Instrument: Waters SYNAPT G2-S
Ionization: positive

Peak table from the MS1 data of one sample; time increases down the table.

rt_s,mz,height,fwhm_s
144,751.227,2.3e3,42
144,280.096,2.2e3,140
144,799.521,1.8e3,38
144,593.291,1.7e3,21
144,265.111,1.4e3,38
149,642.359,4.5e3,30
149,431.240,2.3e3,56
149,613.181,2.3e3,162
149,533.342,1.9e3,101
149,749.543,1.8e3,35
149,688.197,1.8e3,178
149,791.536,1.7e3,38
149,519.290,1.4e3,17
149,112.896,1.4e3,21
149,707.130,1.3e3,30
149,221.084,1.3e3,33
149,146.980,1.0e3,21
153,284.114,4.1e3,56
153,780.148,2.1e3,42
153,489.315,1.9e3,59
153,799.554,1.7e3,38
157,248.150,6.0e3,47
157,122.071,2.6e3,33
157,230.140,2.0e3,63
157,118.086,1.5e3,114
162,139.098,4.5e3,33
162,642.151,4.3e3,25
162,472.341,4.1e3,35
162,194.154,3.5e3,178
162,561.261,3.2e3,16
162,266.161,3.1e3,42
162,555.352,2.9e3,17
162,584.262,2.8e3,21
165,413.265,6.1e3,22
165,502.258,5.0e3,22
165,126.022,4.3e3,26
165,420.220,4.0e3,21
165,632.402,3.8e3,17
165,484.247,3.7e3,17
165,483.277,3.5e3,17
165,352.156,3.5e3,22
165,446.324,3.1e3,33
165,577.366,3.1e3,47
165,703.571,2.9e3,21
165,183.116,2.9e3,17
165,211.148,2.6e3,17
165,558.250,2.5e3,25
165,152.062,2.3e3,30
165,225.163,2.3e3,47
165,463.302,2.2e3,21
165,368.189,2.2e3,30
165,159.117,2.2e3,56
165,223.148,2.0e3,42
165,128.062,2.0e3,17
165,237.163,1.7e3,77
165,171.117,1.7e3,33
165,470.325,1.6e3,30
165,322.213,1.5e3,43
170,429.239,7.8e3,22
170,227.143,7.4e3,22
170,398.325,6.5e3,38
170,518.232,5.7e3,22
170,612.305,3.9e3,21
170,354.172,3.4e3,17
170,411.228,3.2e3,17
170,199.148,3.1e3,17
170,422.324,2.9e3,21
170,218.139,2.9e3,30
170,293.225,2.8e3,21
170,208.064,2.7e3,17
170,640.343,2.7e3,17
170,157.101,2.4e3,25
170,572.373,2.3e3,21
170,227.180,2.3e3,72
170,179.085,2.2e3,21
170,213.164,2.1e3,42
170,185.132,2.1e3,42
170,665.417,2.0e3,30
170,628.176,1.9e3,35
170,241.159,1.8e3,54
170,197.131,1.6e3,68
170,343.295,1.4e3,73
170,319.115,1.2e3,26
174,465.283,6.4e3,37
174,465.260,4.7e3,26
174,552.278,3.6e3,17
174,666.139,3.2e3,38
174,372.309,2.6e3,33
174,370.295,2.4e3,35
174,668.138,2.4e3,38
174,598.333,2.1e3,17
174,396.310,2.1e3,25
174,638.324,1.6e3,26
179,169.134,5.1e3,77
179,654.298,3.8e3,25
179,650.166,3.4e3,111
179,193.108,2.9e3,16
179,159.008,2.3e3,25
179,143.030,1.9e3,21
179,790.525,1.5e3,30
